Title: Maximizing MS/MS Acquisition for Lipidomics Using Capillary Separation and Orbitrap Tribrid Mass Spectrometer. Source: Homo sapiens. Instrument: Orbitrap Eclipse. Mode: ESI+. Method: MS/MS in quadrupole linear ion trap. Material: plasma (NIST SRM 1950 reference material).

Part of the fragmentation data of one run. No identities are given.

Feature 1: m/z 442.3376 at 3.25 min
56.9830:12.5
58.9300:29.1
69.8800:8.0
94.8961:4.8
99.0610:100.0
99.9570:22.4
117.0800:10.8
184.9001:8.2
229.2411:5.0
248.0250:5.1
251.1310:6.3
255.8660:8.7
301.2950:6.1
336.1981:9.5
337.8611:12.1
352.0101:6.0
353.0741:47.1
370.7990:4.7
371.1161:12.6
389.1911:10.7
399.4460:6.2
424.2500:4.8

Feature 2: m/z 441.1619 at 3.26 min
98.9351:100.0
181.1500:2.9
315.1610:3.4
352.1841:33.0
425.6560:2.1

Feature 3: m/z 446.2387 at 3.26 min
72.9670:21.3
74.0700:6.2
91.0050:15.3
92.0110:8.5
99.0850:100.0
139.1200:5.2
149.0261:12.6
150.0230:9.6
166.9970:11.2
168.0780:12.1
185.0411:6.5
203.0741:15.7
204.0181:9.0
204.8150:5.1
225.0531:7.3
325.9830:9.3
340.9800:6.9
342.0590:14.2
343.9110:5.2
358.8750:27.5
360.0200:93.1
430.1660:5.0

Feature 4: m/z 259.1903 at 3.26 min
56.9330:42.5
68.9680:26.2
71.0090:30.4
82.9640:37.0
93.0830:25.1
97.0680:36.1
99.1281:42.6
101.0390:52.4
107.0730:27.8
111.0320:40.7
129.0570:67.3
143.0830:31.4
147.0140:27.6
158.9090:100.0
166.9000:24.2
171.0311:31.6
174.8951:31.6
185.0481:42.0
214.9601:86.5
216.9860:23.3
231.0471:24.9
241.0040:86.5

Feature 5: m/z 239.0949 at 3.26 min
44.9000:23.8
56.9990:10.4
67.0131:8.5
72.9110:35.8
74.0001:10.7
80.9460:9.1
90.9961:28.1
91.9630:18.0
93.0300:9.1
99.1050:12.6
103.0530:10.4
104.8950:19.8
106.0270:16.5
117.0341:10.6
123.9381:11.0
132.9270:10.9
138.0531:8.8
154.0411:9.3
158.1100:29.6
183.8760:9.4
212.0270:13.5
222.0211:100.0

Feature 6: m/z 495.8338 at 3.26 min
64.9190:24.6
107.8580:18.8
163.8210:14.8
194.2040:15.8
214.1751:14.9
236.9750:14.3
349.9541:20.3
356.8641:21.4
359.0590:31.5
361.0240:62.1
365.0750:29.7
366.2080:14.6
373.3371:18.7
374.7000:24.4
412.0570:17.7
422.6620:14.2
429.7690:21.4
442.7610:17.6
478.2660:21.6
478.9130:100.0
479.2520:31.4
482.6650:20.2

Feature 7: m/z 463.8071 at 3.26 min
73.0330:14.5
91.0380:12.7
149.1480:5.2
167.0590:11.0
222.8901:12.1
225.0690:6.4
341.0190:8.1
342.9260:24.9
355.0010:5.3
359.0771:12.2
359.8320:17.7
360.3950:14.2
360.9221:100.0
375.0110:6.6
407.4570:16.7
407.9250:35.0
425.6700:23.9
426.0370:10.1
431.0870:57.0
444.0250:6.6
445.9780:6.7
446.8910:5.7

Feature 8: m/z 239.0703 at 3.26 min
45.0130:24.6
57.0780:22.0
58.9470:6.5
72.9510:42.7
82.9980:6.6
89.0920:25.9
91.0181:38.7
92.9921:5.3
95.0840:6.1
105.0611:27.8
109.0991:13.2
119.0461:8.4
123.0721:9.9
133.1260:5.2
139.0040:6.2
149.0270:6.8
163.0590:9.6
164.9590:6.1
169.0630:4.7
179.1390:5.6
183.0121:4.9
221.0960:100.0

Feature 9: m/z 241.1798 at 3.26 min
54.9020:69.0
56.9790:68.1
68.9420:79.8
70.9620:39.6
73.0860:36.5
81.0461:32.9
83.0550:55.0
85.9620:23.0
93.0470:29.0
105.0340:42.0
112.9730:23.9
113.9880:38.2
123.1251:21.6
125.0080:41.6
157.0000:35.8
159.1040:55.3
167.0181:26.4
181.1370:23.0
185.1020:21.5
196.9411:56.6
212.9721:33.2
223.2480:100.0

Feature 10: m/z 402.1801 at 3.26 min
56.9730:31.8
71.0990:39.3
73.0310:21.1
98.9910:37.0
149.0381:58.2
221.1371:26.0
223.1361:44.3
224.0250:45.3
224.8040:19.5
225.1090:21.8
225.9780:100.0
226.9400:53.9
228.0190:64.1
238.8921:20.9
240.2640:33.9
241.0230:69.1
242.2430:26.7
295.9670:40.2
298.1060:70.7
302.0070:36.2
316.1701:20.4
387.3770:19.0

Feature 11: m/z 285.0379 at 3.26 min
56.9250:23.0
69.0841:13.4
85.0100:23.5
88.0810:35.5
88.9940:20.6
95.0621:18.8
97.0110:13.1
99.0940:86.6
124.9930:27.0
141.9820:70.4
142.9731:45.6
144.0750:68.4
159.8840:59.0
160.8950:23.5
163.0250:11.4
170.0381:12.1
213.0790:12.8
215.9390:41.3
222.9521:16.9
267.0490:19.6
268.9270:100.0
270.8180:33.6

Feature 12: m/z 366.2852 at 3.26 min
56.9820:100.0
58.9571:58.2
71.0581:14.4
88.1011:20.1
95.1180:8.5
97.0661:10.6
110.9401:8.1
117.0720:10.2
156.9970:31.8
182.1480:9.3
225.1750:7.9
252.0090:13.1
284.1820:12.1
303.1440:14.0
306.1031:23.0
308.2260:10.0
317.8940:10.7
321.9231:9.3
330.3870:10.4
331.3160:13.9
333.8520:12.2
348.2970:21.8

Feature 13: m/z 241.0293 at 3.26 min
56.9860:32.6
83.0820:27.9
85.9850:75.6
88.0181:28.2
95.0910:30.2
113.9931:47.1
123.0820:19.6
125.9841:50.9
129.0131:17.6
138.0010:33.9
142.0411:17.2
157.8811:89.0
159.9071:29.5
167.8650:20.0
169.1140:22.4
175.9951:80.2
183.9090:18.3
200.2501:20.8
213.8041:21.6
215.9990:100.0
224.1460:45.8
225.2001:21.9

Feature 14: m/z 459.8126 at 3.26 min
72.9840:31.3
91.0490:48.3
148.9150:93.3
149.9450:24.0
163.8220:11.7
166.9750:100.0
167.9930:11.9
220.9751:64.0
222.0060:42.2
225.0430:46.9
226.0440:70.7
238.9060:27.0
239.2840:32.0
240.1470:44.4
296.1591:25.3
298.8400:24.6
299.2081:36.1
300.0980:66.1
314.3570:21.6
353.6690:11.4
403.7761:12.7
440.0830:34.6

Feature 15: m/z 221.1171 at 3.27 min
56.9440:2.5
73.0540:94.1
74.0441:57.8
74.8940:7.5
75.9640:2.7
86.9680:8.8
90.9950:100.0
92.0201:51.8
93.0580:2.2
95.0311:5.6
95.9860:6.1
106.0830:2.2
137.9520:2.3
140.0411:3.0
142.9671:3.1
173.9880:2.4
176.0270:2.2
179.9960:4.0
194.1810:2.7
203.9550:45.1

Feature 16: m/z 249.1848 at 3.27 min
56.9630:39.2
57.9710:22.3
58.9351:94.8
79.0870:53.8
81.0720:83.1
99.0911:65.4
101.0100:100.0
105.0621:45.5
106.0991:21.4
109.1260:21.3
118.0660:29.5
119.1040:36.5
131.0781:19.2
134.0790:23.5
147.8150:32.3
192.9851:37.6
194.0910:59.0
203.8670:26.8
221.9521:52.1
229.0271:43.7
229.7740:26.3
232.0811:84.1

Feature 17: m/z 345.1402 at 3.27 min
81.0970:27.3
95.0811:15.1
96.9470:19.5
107.9990:94.6
108.8661:13.2
128.9841:28.4
130.1090:11.7
135.1800:24.6
141.9121:13.1
195.1150:12.3
199.0741:18.5
203.1561:17.8
215.1380:11.7
223.9670:100.0
233.1621:11.8
238.9900:12.4
247.2240:22.4
300.9620:34.8
309.0160:28.0
311.1001:32.3
319.1420:21.5
329.1441:31.2

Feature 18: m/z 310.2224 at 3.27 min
56.9090:9.3
58.9891:53.0
60.0860:7.6
69.0301:4.8
87.0150:4.6
88.0130:8.5
90.9941:4.1
101.0760:100.0
123.0661:9.1
130.9591:4.4
144.1501:4.3
149.0950:9.6
150.1620:3.8
167.0920:4.1
181.0440:4.7
199.0790:5.7
250.0661:4.2
252.0020:3.8
257.2300:4.2
265.0100:11.3
275.2591:4.3
291.9940:3.9

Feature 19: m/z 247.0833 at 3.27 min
54.9060:12.3
56.9620:19.1
59.0391:9.0
81.0530:11.8
107.0060:13.7
109.1030:11.3
111.9861:8.4
115.0780:14.8
121.1331:10.0
133.0941:19.1
135.0140:11.1
146.8560:9.3
148.0680:11.8
149.1511:10.8
162.9801:15.0
172.9931:9.1
177.1190:12.3
187.0480:10.0
201.1610:8.1
223.9210:34.0
229.2331:28.4
247.0870:100.0

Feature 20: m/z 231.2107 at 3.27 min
56.8960:35.0
68.9260:66.0
80.9720:53.2
95.0230:40.7
101.0060:64.8
107.0530:48.1
109.1400:67.1
111.0771:50.3
119.1410:67.5
120.8670:78.2
131.0321:43.9
133.0411:100.0
142.9490:34.9
148.9840:37.3
157.0630:51.6
159.0590:37.9
170.8891:38.4
173.1020:43.0
174.8211:47.2
185.0321:94.2
189.0601:46.0
213.0260:80.2

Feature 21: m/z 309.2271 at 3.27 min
56.9870:5.1
69.0300:2.1
71.0310:2.0
73.1011:20.4
83.0111:3.2
90.9980:22.2
110.9991:2.1
221.0490:79.8
224.9760:35.8
227.0080:5.7
238.0510:2.0
239.0800:100.0
239.8840:3.1

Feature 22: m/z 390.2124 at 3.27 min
72.8770:31.6
80.8801:22.7
99.0260:46.1
101.9980:27.4
111.0151:46.7
130.0470:39.5
144.9620:30.0
147.0530:44.7
148.0711:20.8
169.9100:22.4
187.0431:36.7
223.1011:21.0
226.2530:20.8
229.0311:25.3
285.0140:32.5
287.2210:24.2
288.7180:22.0
315.2980:34.2
355.1460:100.0
357.1080:32.0
372.0651:64.6
373.1681:75.3

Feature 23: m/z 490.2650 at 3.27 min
72.9940:25.8
91.1131:19.1
98.9741:100.0
100.1061:59.4
133.1070:27.4
170.9821:24.7
181.0550:28.1
229.0710:21.6
272.1360:27.8
275.3361:21.3
289.9060:20.9
292.7701:19.0
306.7650:20.8
313.1830:49.3
322.2500:25.7
327.1681:20.1
329.0800:43.3
402.2001:28.0
418.4640:18.4
420.0760:51.2
463.9160:18.7
472.4980:19.8

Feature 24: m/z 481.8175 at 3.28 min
65.0330:10.4
90.8971:8.7
107.9790:7.2
327.0331:7.6
337.2040:8.4
365.6720:7.4
386.1171:6.4
407.4760:61.7
407.8661:100.0
408.3490:23.2
418.7391:9.1
424.9550:9.5
425.5190:48.7
425.8940:56.8
426.3510:7.5
427.5021:10.8
436.2650:13.8
437.3591:7.4
443.9210:25.5
463.3611:22.7
463.7690:11.0
464.9340:7.2

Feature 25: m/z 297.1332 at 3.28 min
54.9341:11.0
57.0271:10.5
68.9550:6.1
73.0890:24.5
75.0281:5.8
80.9981:8.9
83.0560:4.0
84.9890:2.9
91.0431:26.6
93.0500:7.7
95.0400:3.0
97.1021:4.5
111.1380:4.6
121.0730:3.0
133.1100:2.9
225.0220:35.0
226.0120:15.5
226.9371:100.0
229.0401:19.0
279.1610:3.5
281.0450:4.2
282.9920:12.5

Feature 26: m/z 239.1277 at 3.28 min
56.9730:19.2
58.9101:6.1
73.0440:35.9
81.0910:6.5
89.0251:22.1
90.9921:57.1
95.0800:14.4
105.0940:25.2
109.0730:11.4
119.0751:7.0
121.0530:5.1
123.0930:19.5
125.1301:5.5
133.1001:9.4
135.0600:5.6
136.9850:5.2
148.9271:8.7
151.0230:7.4
162.9150:6.1
165.0030:7.3
179.0170:6.8
221.0840:100.0

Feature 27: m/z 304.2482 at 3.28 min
54.9070:3.6
68.9761:38.8
70.9680:2.3
83.0431:3.3
99.0030:6.1
101.0760:3.3
111.0620:100.0
113.0770:10.2
138.9990:2.9
143.0550:7.3
152.9230:2.5
170.9871:2.2
198.9430:3.0
215.1750:8.1
223.2800:3.3
258.0000:2.1
262.0720:2.7
286.1400:2.9
287.0521:2.5

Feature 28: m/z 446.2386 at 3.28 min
56.9831:21.4
71.0660:31.5
73.0350:23.0
74.9660:4.0
85.1000:30.6
91.0871:17.4
98.9580:14.6
149.0051:100.0
150.0360:3.9
150.9050:6.3
166.9951:21.8
169.1681:5.2
204.2431:2.8
225.0630:3.9
327.0650:4.6
343.0660:13.1
345.0850:3.8
359.0280:22.1
359.8460:4.6
360.2510:10.7
360.9380:79.5
431.0941:3.5

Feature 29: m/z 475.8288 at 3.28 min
73.0330:14.8
91.0480:8.3
149.0410:51.2
166.9951:44.1
221.0720:66.0
223.0291:5.3
224.9870:93.4
226.9470:10.2
229.0101:3.0
238.0201:3.2
239.0271:100.0
280.9901:11.9
284.8570:2.1
295.1000:78.5
298.9890:91.0
313.0261:14.3
355.1410:17.6
369.0911:88.7
387.1130:2.6
441.1421:2.9

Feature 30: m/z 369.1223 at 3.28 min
56.9900:17.6
71.0231:22.0
72.9890:55.3
74.0080:17.3
91.0100:62.1
92.0630:17.8
100.9710:44.1
111.1261:73.7
112.0500:25.0
129.0211:94.2
130.0290:38.9
146.9990:36.3
149.0350:17.9
150.9910:15.4
167.0580:15.7
167.9641:17.8
169.0821:19.2
284.9320:43.8
285.9200:100.0
300.0731:21.6
301.9010:18.4
356.0590:55.0

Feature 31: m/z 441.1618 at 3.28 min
58.9850:12.6
98.9820:100.0
100.0080:31.6
101.1341:8.3
117.0470:12.9
158.9601:6.4
162.0401:5.7
174.9541:9.5
195.0731:6.9
202.1201:8.2
250.9800:5.9
284.8840:9.1
287.2020:6.1
318.1140:5.8
343.2040:7.5
352.9521:32.7
367.7010:7.3
371.2490:6.3
389.2751:11.5
396.2041:9.1
414.0120:10.4
424.3701:13.7

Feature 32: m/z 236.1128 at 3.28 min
44.9540:2.7
55.9680:6.5
56.9861:25.5
57.9891:7.3
58.9581:5.1
76.9371:11.1
102.1330:2.5
104.0340:6.7
104.9930:7.6
107.0170:2.7
121.1400:2.1
122.9870:2.1
123.8721:2.3
133.1600:3.8
135.0900:3.5
140.9270:53.0
179.1101:5.3
180.1680:18.9
189.9190:2.3
219.0011:100.0

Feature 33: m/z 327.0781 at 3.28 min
98.9481:100.0
174.9330:10.2
177.0960:3.6
221.1930:4.1
222.0661:10.6
225.9630:3.9
239.0100:8.2
240.1260:9.4
268.9840:2.3

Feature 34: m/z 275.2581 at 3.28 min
54.9481:28.6
56.9600:71.8
81.0210:21.4
85.0030:21.3
89.0751:40.8
99.0861:19.5
105.0860:57.6
109.1250:26.0
121.0750:25.4
135.0530:37.5
137.1640:19.6
145.0740:23.7
147.0220:32.8
161.0480:42.1
176.9520:40.7
190.9990:21.3
215.1971:38.6
217.1411:22.3
218.9741:19.7
231.0370:19.8
239.2030:18.2
257.1370:100.0

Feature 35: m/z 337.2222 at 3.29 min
59.0330:18.8
83.0811:18.9
86.9980:8.0
88.1101:16.7
90.8761:8.4
96.9730:7.3
100.9590:100.0
110.8980:10.1
129.1541:10.5
137.9500:8.7
158.0730:10.9
171.0621:15.3
174.8791:11.9
189.1370:7.9
199.0530:16.4
212.1140:8.5
228.9940:7.3
231.8630:7.1
261.0450:9.7
302.9270:13.3
320.2700:7.6
321.3260:8.8

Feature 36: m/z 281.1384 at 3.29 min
55.0190:8.3
56.9170:21.6
69.0201:8.4
71.0311:12.2
73.0690:55.0
81.0350:9.3
83.0890:7.5
90.9861:42.7
95.0351:9.1
109.1161:17.5
121.1080:7.1
123.1380:10.3
134.9630:7.3
148.9740:9.3
151.0051:22.4
207.1120:10.1
224.9311:12.3
229.0500:10.9
235.1440:7.0
265.0440:44.9
266.9531:100.0
269.0191:9.7

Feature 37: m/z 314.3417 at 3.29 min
54.9051:37.8
57.0101:4.8
81.0100:21.1
91.1151:100.0
92.0331:49.8
99.0741:6.6
148.9740:43.3
149.9000:27.3
225.0910:50.4
226.0570:7.7
242.0560:3.0

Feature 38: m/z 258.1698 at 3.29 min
54.9670:45.4
56.9701:49.6
69.0630:47.3
71.0161:38.6
104.9771:34.9
107.0320:29.5
111.0740:73.6
118.9871:28.1
121.1230:23.8
123.0710:45.2
128.9440:85.4
134.9901:32.0
147.0930:41.9
149.0810:40.7
156.8851:34.2
158.9840:77.0
163.0680:31.7
166.9000:30.3
175.0740:100.0
213.1371:58.6
214.9370:65.2
241.1020:44.9

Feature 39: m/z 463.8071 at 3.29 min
72.9611:12.9
91.0260:9.4
276.9360:11.8
328.9431:18.5
344.0171:8.7
359.8710:10.3
360.2000:11.1
361.0960:55.5
361.9360:100.0
362.2910:8.6
364.9491:9.7
365.3770:11.7
387.0710:9.2
408.8650:22.6
426.4500:13.1
426.9310:9.2
430.0510:14.3
431.9600:53.9
436.8690:28.1
438.8900:16.2
446.8900:11.9
448.1280:15.0

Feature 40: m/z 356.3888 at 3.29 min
56.9540:31.4
68.9080:8.0
73.0960:66.1
73.9560:17.6
81.0240:4.8
85.1110:20.6
91.0230:63.8
91.9260:11.8
110.9871:8.7
161.0310:22.8
170.1060:12.7
184.1410:6.0
193.0771:4.8
249.1140:16.4
269.1360:14.4
270.0791:13.6
282.0670:7.8
284.3210:5.4
284.8610:27.0
285.2731:15.8
285.9770:100.0
337.9921:5.7

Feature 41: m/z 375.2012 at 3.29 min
54.9580:20.4
72.9801:42.0
91.0980:23.3
91.9251:17.7
99.0451:100.0
132.9420:22.1
136.1041:11.7
225.1350:13.2
253.9330:13.3
259.2430:12.0
284.8921:22.4
285.8130:12.2
287.0030:25.5
287.9921:16.1
289.1201:35.1
292.6960:13.0
299.1741:13.1
301.1021:12.5
329.2780:15.8
331.1830:13.3
357.1161:40.3
359.3430:14.8

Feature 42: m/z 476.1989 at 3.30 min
149.0800:51.0
150.9191:33.1
167.0060:32.7
221.1251:25.0
222.0580:44.9
223.1030:34.1
224.0921:28.9
225.9810:44.9
227.0420:69.1
239.0720:63.2
240.0201:53.6
241.2100:39.3
242.0830:31.9
296.9590:42.1
298.0351:37.0
299.7811:25.8
300.2600:24.3
300.8321:29.3
301.2310:27.3
302.1551:28.9
371.0421:24.0
372.1320:100.0

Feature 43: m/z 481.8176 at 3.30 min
185.2301:13.1
241.0360:17.5
257.0680:22.9
264.9971:16.5
323.1190:15.5
330.7010:13.2
352.8700:13.5
373.3960:24.1
377.2730:18.8
382.2410:14.9
394.6920:18.1
408.8781:100.0
416.1900:13.1
425.6681:33.1
426.0210:15.9
426.3450:22.9
426.8250:75.5
430.2630:23.3
435.4441:13.6
436.6970:24.2
444.7750:50.8
465.1711:21.3

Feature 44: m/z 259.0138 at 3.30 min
55.0101:33.0
57.0111:42.6
71.0500:52.0
83.0890:40.8
99.0611:28.9
101.0250:81.0
111.0980:55.9
123.0581:30.5
129.0160:61.0
139.0931:32.2
149.0021:32.6
159.0760:100.0
161.0950:39.2
166.9201:59.6
174.9280:58.6
177.0380:36.5
185.0641:55.1
202.9040:35.9
213.1250:38.8
215.0510:66.7
216.9970:44.9
230.8350:38.4

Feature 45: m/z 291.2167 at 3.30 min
56.9111:30.1
69.1000:8.7
94.9881:7.9
99.0770:8.6
104.9071:24.1
109.0801:14.6
110.9830:13.5
121.0841:100.0
123.1030:10.8
149.0881:8.8
151.0301:8.3
159.1231:9.8
161.0410:8.4
163.0500:9.2
175.2090:13.0
197.0440:20.4
212.8491:9.0
219.0140:9.2
245.2261:16.4
255.2660:10.2
263.0510:11.7
273.2890:16.5

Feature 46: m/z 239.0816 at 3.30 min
55.0300:6.0
56.9461:13.7
58.8880:7.9
69.0590:9.6
70.9610:7.9
72.9660:38.8
80.9711:14.4
83.0700:6.5
88.9510:30.2
91.0080:58.4
95.1321:12.8
96.9930:6.5
105.0350:30.0
123.0050:16.1
133.0340:12.8
148.9301:7.2
151.0790:6.7
155.0291:7.7
160.9960:7.5
162.9810:9.3
193.0930:9.2
221.0090:100.0

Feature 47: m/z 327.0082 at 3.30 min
56.9341:5.1
73.0920:9.1
86.0860:2.8
90.9491:4.4
98.9390:19.0
123.1360:2.7
154.1280:4.1
215.0701:4.0
221.0611:56.8
221.7620:2.4
225.0410:26.8
226.9211:4.9
228.9920:5.6
230.1790:2.2
233.0021:3.2
233.8211:7.5
237.9391:3.3
238.9931:100.0
251.9160:2.4
295.1261:2.2
313.2630:3.4

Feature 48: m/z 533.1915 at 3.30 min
73.0331:17.3
91.0341:13.8
148.9821:46.4
149.9300:7.4
167.0420:15.1
206.0391:10.9
220.8900:19.8
221.2261:32.4
222.0860:47.9
225.0990:36.3
226.1320:23.8
226.8570:8.4
239.0500:100.0
240.0031:46.7
281.1320:10.6
296.0840:8.6
299.0150:32.2
299.9850:42.3
314.0230:8.0
370.1181:17.9
516.2360:10.8
517.2630:6.9

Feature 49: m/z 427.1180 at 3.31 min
57.0010:9.6
71.0080:14.1
81.0171:2.8
97.0940:3.1
139.1051:29.6
149.0840:2.7
157.0421:2.1
185.0860:24.3
203.1030:100.0
203.8320:2.6

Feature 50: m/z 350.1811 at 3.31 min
71.0401:10.4
82.9811:10.3
95.1091:11.2
98.9861:15.7
99.9701:13.0
133.0460:27.9
134.9980:16.7
143.0450:18.7
147.0951:26.4
148.1470:34.6
171.0920:100.0
185.0060:14.5
202.1180:11.0
204.8290:11.8
209.2340:21.3
230.1160:39.4
231.1490:11.2
240.1201:10.8
262.0240:13.0
268.2140:15.5
287.8790:10.4
290.1350:19.0

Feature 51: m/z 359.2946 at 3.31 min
54.9120:7.4
72.9840:9.0
81.0120:2.7
91.0350:13.6
99.0421:100.0
100.0340:49.5
131.0360:3.1
135.0670:2.5
149.0521:4.1
171.0440:3.7
177.0821:9.0
225.2281:3.0
226.1211:5.9
238.0540:6.9
269.0121:6.9
270.0790:12.6
287.9330:3.8
323.0401:2.7
325.0591:3.0
341.0121:9.6
341.3870:2.8
342.9060:3.4

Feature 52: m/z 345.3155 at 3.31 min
57.0230:22.0
69.0210:16.7
73.0041:19.3
80.9691:11.1
85.0440:27.2
95.0530:42.5
97.0720:17.1
111.0881:22.1
114.1291:10.9
145.0600:10.7
159.0871:11.7
175.2080:15.7
187.0591:11.2
190.9980:23.2
204.0590:46.1
222.0380:100.0
259.1330:13.0
299.1181:16.2
303.2650:13.5
317.3290:11.6
327.1540:30.9
327.7910:15.4

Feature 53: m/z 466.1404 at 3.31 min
90.9770:42.3
132.9430:19.6
135.1061:55.3
148.9790:22.4
179.0220:64.0
223.1481:55.1
267.0860:19.3
319.9940:23.6
343.1300:29.9
344.8970:31.9
357.1171:28.5
360.9420:31.6
362.0811:66.2
362.9470:93.2
363.3090:61.8
367.3031:24.4
393.1740:19.6
401.3430:18.9
412.9980:24.9
433.1060:100.0
448.0800:32.0
449.1480:26.2

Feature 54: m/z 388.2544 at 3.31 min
71.0020:17.2
75.0280:21.2
101.0140:19.4
111.0360:71.0
112.0671:43.0
128.9510:100.0
129.9600:48.8
142.8821:17.9
147.1640:44.1
148.0900:27.1
151.0430:30.3
166.9961:26.5
168.9540:18.4
222.7540:22.5
223.0860:44.6
225.0780:16.8
226.9100:38.8
241.0160:20.3
261.2690:21.6
301.0200:19.7
356.0040:26.8
371.1880:18.1

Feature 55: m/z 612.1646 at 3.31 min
72.9690:16.0
222.1021:8.2
223.1090:15.6
225.1040:6.9
239.2910:8.6
240.1071:7.5
280.9301:6.0
284.8670:5.5
285.2180:8.7
287.0560:12.4
298.7690:12.0
299.1040:21.7
301.0231:12.8
355.0001:75.9
355.4241:13.8
356.1040:27.4
357.0050:100.0
372.9210:7.3
402.6840:6.8
416.8240:11.4
421.1441:8.7
577.0991:6.2

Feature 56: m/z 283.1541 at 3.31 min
54.9110:13.5
57.0010:5.1
69.0220:2.1
82.9891:2.5
88.0321:39.2
97.1260:2.2
109.0660:2.4
142.0231:100.0

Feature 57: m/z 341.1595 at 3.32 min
56.9620:2.4
71.0581:2.7
73.0141:100.0
74.9250:4.6
91.0770:99.1
95.1010:2.5
99.0630:46.4
104.9641:2.4
109.0780:2.7
129.0831:2.0
139.0090:3.2
161.0611:3.4
235.1651:2.6
239.0611:2.1
323.2631:4.0
324.9970:31.2

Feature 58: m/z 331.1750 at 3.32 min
56.9551:4.2
72.9551:5.3
80.8811:6.4
91.0820:11.9
92.0291:6.5
98.9660:100.0
100.9780:7.0
108.0950:57.2
111.0070:4.8
116.9861:5.6
149.0810:5.3
150.0371:6.2
160.9901:4.4
174.8930:4.5
176.9150:7.5
228.9580:10.4
238.1490:15.3
241.8781:4.4
271.0080:6.4
271.3380:8.2
296.2490:4.4
313.1560:7.6

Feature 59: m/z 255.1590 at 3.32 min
54.9531:40.8
56.9761:100.0
68.9321:69.9
70.9980:35.5
83.1180:53.4
84.9880:33.7
95.0360:32.6
97.0430:60.6
99.1020:31.9
110.9850:21.9
120.0840:18.5
122.9900:20.2
135.0050:35.5
137.0111:26.5
142.0820:35.9
149.0250:24.8
152.9740:17.6
158.9911:17.5
163.1120:24.9
195.0480:42.9
219.0661:22.7
237.0470:44.7

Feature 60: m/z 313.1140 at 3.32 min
54.9561:58.4
56.9691:5.7
78.9920:2.0
81.0540:35.5
91.0461:100.0
92.1111:61.9
98.9991:7.8
111.0780:2.2
148.9341:43.8
149.9460:35.0
152.9990:3.3
224.0320:2.7
225.0661:72.4
226.1010:8.8
226.9520:2.2
